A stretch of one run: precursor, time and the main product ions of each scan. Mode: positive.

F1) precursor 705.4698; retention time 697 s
#ProductMz|RelativeIntensity (%)
705.472|100.0
226.953|51.4
87.045|16.6
158.965|13.0
702.489|12.9
200.124|10.2
203.131|9.7
362.931|8.8
703.470|6.8
90.978|5.1
533.339|5.0
669.432|4.9
230.991|4.8
294.942|4.3

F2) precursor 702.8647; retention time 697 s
#ProductMz|RelativeIntensity (%)
226.952|100.0
699.462|26.4
158.965|25.8
87.045|21.2
90.977|12.4
699.955|8.9
700.471|8.8
227.956|8.6
362.924|8.3
699.412|7.4
690.482|6.6
294.941|6.4
698.948|6.1
690.139|5.7

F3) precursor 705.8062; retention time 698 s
#ProductMz|RelativeIntensity (%)
705.808|100.0
226.952|34.4
87.045|10.1
158.965|8.9
703.488|5.0
200.123|4.2
690.129|3.7
362.925|3.4
203.128|3.3
686.816|3.1
81.033|2.8
702.490|2.8
216.922|2.8
90.979|2.7

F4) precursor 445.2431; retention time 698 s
#ProductMz|RelativeIntensity (%)
445.243|100.0
399.239|15.6
443.332|13.5
443.302|10.7
158.965|7.6
90.977|6.6
226.953|5.8
107.966|5.7
341.200|4.6

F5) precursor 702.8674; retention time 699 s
#ProductMz|RelativeIntensity (%)
226.952|100.0
699.465|35.4
87.045|27.9
158.965|21.3
362.929|14.8
203.127|12.4
700.477|11.1
294.940|10.0
699.972|9.9
200.125|9.7
145.088|8.1
90.978|7.0
690.489|6.8
690.808|6.7

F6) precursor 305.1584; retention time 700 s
#ProductMz|RelativeIntensity (%)
305.158|100.0
303.142|44.8
91.055|7.7
212.240|4.5

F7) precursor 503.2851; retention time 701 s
#ProductMz|RelativeIntensity (%)
503.284|100.0
457.277|14.9
501.340|12.4
184.888|9.2
90.976|8.7
500.368|7.7
163.000|7.2
158.965|7.0
252.879|6.1
230.987|3.7

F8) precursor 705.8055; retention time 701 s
#ProductMz|RelativeIntensity (%)
705.806|100.0
226.953|19.1
87.045|10.2
158.963|5.3
203.130|5.1
362.932|3.7
690.804|3.1
261.169|2.7
200.123|2.6
690.464|2.6
703.499|2.5
669.428|2.2
229.147|2.1
686.789|2.1

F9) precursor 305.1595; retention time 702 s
#ProductMz|RelativeIntensity (%)
305.158|100.0
303.144|65.2
289.123|6.8

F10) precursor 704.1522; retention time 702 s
#ProductMz|RelativeIntensity (%)
226.952|100.0
87.044|38.7
701.488|28.3
158.966|21.3
203.130|19.4
702.489|16.1
200.122|15.1
690.142|12.9
690.810|12.4
229.143|12.2
417.247|11.2
90.976|10.7
261.175|10.3
690.467|9.5

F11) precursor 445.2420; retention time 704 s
#ProductMz|RelativeIntensity (%)
445.242|100.0
443.331|16.2
399.236|14.9
158.965|10.8
107.967|7.7
90.978|6.2
400.239|6.1
443.292|5.3
199.077|4.4
172.979|4.3
226.956|3.8

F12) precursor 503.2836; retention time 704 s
#ProductMz|RelativeIntensity (%)
503.285|100.0
457.277|20.2
501.373|13.3
184.891|11.8
162.999|8.6
458.282|8.4
437.241|7.8
252.883|7.7
501.336|7.0
399.244|6.9
500.368|5.6
90.977|5.4
158.966|4.9
132.987|4.4

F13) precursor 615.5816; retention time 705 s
#ProductMz|RelativeIntensity (%)
615.583|100.0
613.430|40.5
612.405|8.7
226.952|5.4
612.897|4.3
158.964|2.2
217.106|2.2
612.342|1.7
612.741|1.7
611.894|1.7
243.945|1.6
573.364|1.6
90.975|1.5
216.921|1.5

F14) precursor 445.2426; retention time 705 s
#ProductMz|RelativeIntensity (%)
445.242|100.0
399.240|29.9
443.297|10.9
400.239|9.6
443.341|9.1
90.978|8.8
341.195|6.6
158.962|5.7
226.954|4.7

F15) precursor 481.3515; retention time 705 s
#ProductMz|RelativeIntensity (%)
481.353|100.0
479.335|69.6
479.252|31.6

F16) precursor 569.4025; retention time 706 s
#ProductMz|RelativeIntensity (%)
569.404|100.0
567.388|84.1
226.952|50.9
158.964|45.4
90.978|13.6
567.298|9.8
162.998|5.5
184.890|2.9
227.953|2.8

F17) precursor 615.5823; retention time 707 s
#ProductMz|RelativeIntensity (%)
615.583|100.0
613.431|44.3
612.415|8.8
613.350|3.9
226.957|3.2
611.892|3.1
158.964|2.5
90.976|2.1
217.102|1.8
107.965|1.6
573.360|1.5

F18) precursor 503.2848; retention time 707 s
#ProductMz|RelativeIntensity (%)
503.286|100.0
457.275|20.6
501.364|10.5
184.889|10.2
252.881|9.5
458.283|7.8
501.262|6.1
90.978|5.8
500.368|5.8
162.999|4.8
399.235|4.8

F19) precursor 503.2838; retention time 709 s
#ProductMz|RelativeIntensity (%)
503.285|100.0
457.279|22.1
501.375|15.3
501.343|12.6
184.891|7.3
252.883|7.3
399.241|6.7
162.998|6.1
500.338|5.8
437.236|5.7
158.964|5.2
320.870|4.2

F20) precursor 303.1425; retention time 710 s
#ProductMz|RelativeIntensity (%)
303.142|100.0
91.059|9.5
301.125|6.3

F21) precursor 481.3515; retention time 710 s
#ProductMz|RelativeIntensity (%)
481.352|100.0
479.338|50.7
479.250|29.2
158.964|4.9
90.976|3.9

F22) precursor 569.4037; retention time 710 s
#ProductMz|RelativeIntensity (%)
569.404|100.0
567.388|79.3
226.952|46.0
158.965|29.3
90.977|10.2
162.999|3.7
567.864|3.2

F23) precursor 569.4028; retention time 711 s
#ProductMz|RelativeIntensity (%)
569.405|100.0
567.388|80.7
226.952|50.6
158.964|37.2
90.977|19.6
567.305|8.8
162.998|4.1
523.380|3.0
567.866|2.6
362.926|2.5

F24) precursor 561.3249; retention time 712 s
#ProductMz|RelativeIntensity (%)
561.328|100.0
559.522|94.2
559.381|80.0
309.281|16.1
90.977|15.1
158.964|15.1
515.322|10.6
226.952|9.7
310.281|4.3
516.325|4.0
558.392|3.3
89.059|2.9

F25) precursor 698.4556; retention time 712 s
#ProductMz|RelativeIntensity (%)
698.453|100.0
226.953|73.7
158.964|27.4
87.044|11.9
309.286|10.2
90.978|10.0
362.930|7.7
696.339|5.2
695.806|5.0
695.331|4.9

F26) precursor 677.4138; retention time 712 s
#ProductMz|RelativeIntensity (%)
677.410|100.0
675.451|22.4
158.965|6.5
90.978|5.2
631.406|4.3
200.952|3.7
640.411|3.6
309.277|3.2
640.940|3.1
674.483|3.0

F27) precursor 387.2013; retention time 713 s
#ProductMz|RelativeIntensity (%)
387.200|100.0
341.195|26.1
385.262|24.6
184.890|16.0
158.964|5.9
90.977|5.1

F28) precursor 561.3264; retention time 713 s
#ProductMz|RelativeIntensity (%)
561.328|100.0
559.520|94.8
559.383|85.0
309.281|20.0
90.978|16.4
158.966|16.0
515.326|12.3
226.952|4.9
457.289|3.6
310.314|3.0

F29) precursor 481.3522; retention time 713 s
#ProductMz|RelativeIntensity (%)
481.352|100.0
479.335|59.1
479.246|19.4
158.965|7.5
107.966|4.2

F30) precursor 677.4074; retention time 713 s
#ProductMz|RelativeIntensity (%)
677.413|100.0
675.458|31.2
158.966|6.3
674.454|5.2
90.976|4.9
640.411|4.8
640.910|4.8
270.973|4.3
631.408|4.3
674.386|3.5

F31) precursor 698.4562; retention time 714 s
#ProductMz|RelativeIntensity (%)
698.457|100.0
226.952|76.2
158.964|35.7
309.283|22.5
87.043|13.3
90.977|11.5
695.474|8.0
294.945|6.2
695.349|4.6
362.925|4.4
675.951|4.4

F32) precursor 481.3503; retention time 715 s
#ProductMz|RelativeIntensity (%)
481.351|100.0
479.336|63.6
479.246|28.6
107.967|6.4
158.965|4.2
90.977|3.4

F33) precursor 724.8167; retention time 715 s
#ProductMz|RelativeIntensity (%)
724.818|100.0
87.045|25.2
226.953|18.8
705.807|8.6
216.923|8.0
200.123|7.5
706.143|7.1
203.129|6.9
705.470|6.0
309.280|5.6
261.169|5.3
417.246|5.2
706.481|5.1
218.915|4.9

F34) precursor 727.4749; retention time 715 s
#ProductMz|RelativeIntensity (%)
725.152|100.0
724.818|67.8
727.474|62.7
725.485|54.3
725.825|28.8
226.952|18.4
705.805|8.6
706.154|7.1
158.964|6.8
90.978|6.1
710.164|5.3
705.468|5.2
709.815|5.1
724.994|4.5

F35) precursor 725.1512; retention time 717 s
#ProductMz|RelativeIntensity (%)
725.153|100.0
87.044|14.5
226.952|11.5
203.130|8.6
216.924|8.0
709.482|6.5
90.977|4.1
261.168|4.0
158.966|3.3
309.281|3.2
705.802|3.0
417.230|2.8
145.085|2.7
707.460|2.6

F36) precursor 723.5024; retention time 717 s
#ProductMz|RelativeIntensity (%)
226.951|100.0
87.045|90.1
90.977|51.3
216.924|46.4
203.130|38.5
158.965|38.1
309.278|32.2
720.441|28.2
261.174|25.2
200.126|25.0
721.428|24.4
157.122|24.2
709.811|22.5
709.477|22.2

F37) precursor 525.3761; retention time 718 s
#ProductMz|RelativeIntensity (%)
525.377|100.0
523.363|75.4
523.272|10.5
184.887|4.4
252.877|3.8
523.604|3.5
522.596|2.9
509.340|2.4

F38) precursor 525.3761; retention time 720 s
#ProductMz|RelativeIntensity (%)
525.377|100.0
523.362|80.3
523.273|15.1
522.599|5.6
523.221|4.5
158.964|3.9
184.891|3.3
523.613|2.8
90.979|2.8
252.877|2.6

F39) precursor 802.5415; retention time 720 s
#ProductMz|RelativeIntensity (%)
802.542|100.0
226.952|67.0
362.928|14.3
158.963|9.2
203.126|8.8
87.045|8.7
229.144|7.9
430.918|6.0
707.459|5.2
510.329|4.9
799.510|4.9
200.123|4.2
294.937|3.9

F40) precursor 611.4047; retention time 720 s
#ProductMz|RelativeIntensity (%)
611.406|100.0
309.281|10.3
87.044|8.5
609.310|7.0
90.977|5.9
226.951|5.0
158.963|4.8
200.952|3.8
609.395|3.7
609.211|3.3
310.286|3.2
311.300|3.1

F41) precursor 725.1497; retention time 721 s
#ProductMz|RelativeIntensity (%)
725.152|100.0
87.044|15.6
226.951|10.3
216.922|5.4
200.121|5.4
203.127|5.3
710.144|3.6
709.479|3.3
261.168|3.0
319.214|2.5
341.192|2.5
475.288|2.3
218.923|2.2
417.251|2.2

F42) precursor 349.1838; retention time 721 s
#ProductMz|RelativeIntensity (%)
349.185|100.0
347.169|32.3
333.152|3.1
90.977|3.0

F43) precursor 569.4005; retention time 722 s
#ProductMz|RelativeIntensity (%)
569.403|100.0
567.387|76.0
226.952|39.6
158.964|29.8
90.977|11.7
567.295|9.9
567.863|4.3

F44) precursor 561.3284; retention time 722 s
#ProductMz|RelativeIntensity (%)
561.325|100.0
559.381|94.8
559.519|67.4
226.954|15.0
158.962|14.0
515.317|12.8
309.282|10.3
90.977|8.1
310.275|4.3
218.921|4.3
311.299|4.0
282.279|3.7

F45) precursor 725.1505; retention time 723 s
#ProductMz|RelativeIntensity (%)
725.151|100.0
226.952|11.5
87.045|10.0
203.129|8.2
216.922|5.3
200.124|4.0
261.169|3.4
709.811|3.4
90.978|3.0
591.377|2.7
218.918|2.4
710.154|2.2
709.481|2.2
258.166|2.1

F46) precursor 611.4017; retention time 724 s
#ProductMz|RelativeIntensity (%)
611.407|100.0
158.962|10.3
87.042|7.0
309.282|6.3
609.310|6.1
216.922|5.7
90.977|5.6
310.284|5.2
226.953|4.9
609.354|4.5
200.952|4.0
597.410|3.3
217.104|3.1

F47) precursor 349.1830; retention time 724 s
#ProductMz|RelativeIntensity (%)
349.184|100.0
347.166|34.0
347.129|5.0
80.948|4.7
90.976|4.6
333.156|2.7

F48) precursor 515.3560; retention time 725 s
#ProductMz|RelativeIntensity (%)
515.356|100.0
90.978|15.3
158.968|8.6
184.891|8.0
469.312|6.6
309.276|5.5
513.336|5.5
216.924|5.4
107.965|5.0
80.947|4.9

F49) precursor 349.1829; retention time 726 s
#ProductMz|RelativeIntensity (%)
349.184|100.0
347.168|35.0
90.977|5.7
80.946|3.7
331.137|3.5

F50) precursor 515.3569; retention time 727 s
#ProductMz|RelativeIntensity (%)
515.356|100.0
184.888|11.4
242.848|9.0
90.978|8.6
158.965|7.4
513.343|6.1

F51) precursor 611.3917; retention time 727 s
#ProductMz|RelativeIntensity (%)
87.044|100.0
200.952|73.4
216.922|59.4
309.278|56.9
158.965|55.0
226.950|53.1
80.949|47.2
310.282|38.4
90.975|26.9
430.809|25.0

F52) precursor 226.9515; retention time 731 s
#ProductMz|RelativeIntensity (%)
90.976|100.0
148.087|36.2
189.113|22.3
172.086|11.3
116.972|9.8
107.061|7.8
124.085|6.8
213.111|6.7
118.967|6.5
149.081|5.1
117.976|4.7

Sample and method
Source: Mus musculus
Acquired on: maXis
Preparation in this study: C18 reversed-phase UHPLC, Bruker maXis Impact QTOF, positive polarity LC-MS/MS.
This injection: method: C18 reversed-phase UHPLC, positive mode, maXis Impact
Project: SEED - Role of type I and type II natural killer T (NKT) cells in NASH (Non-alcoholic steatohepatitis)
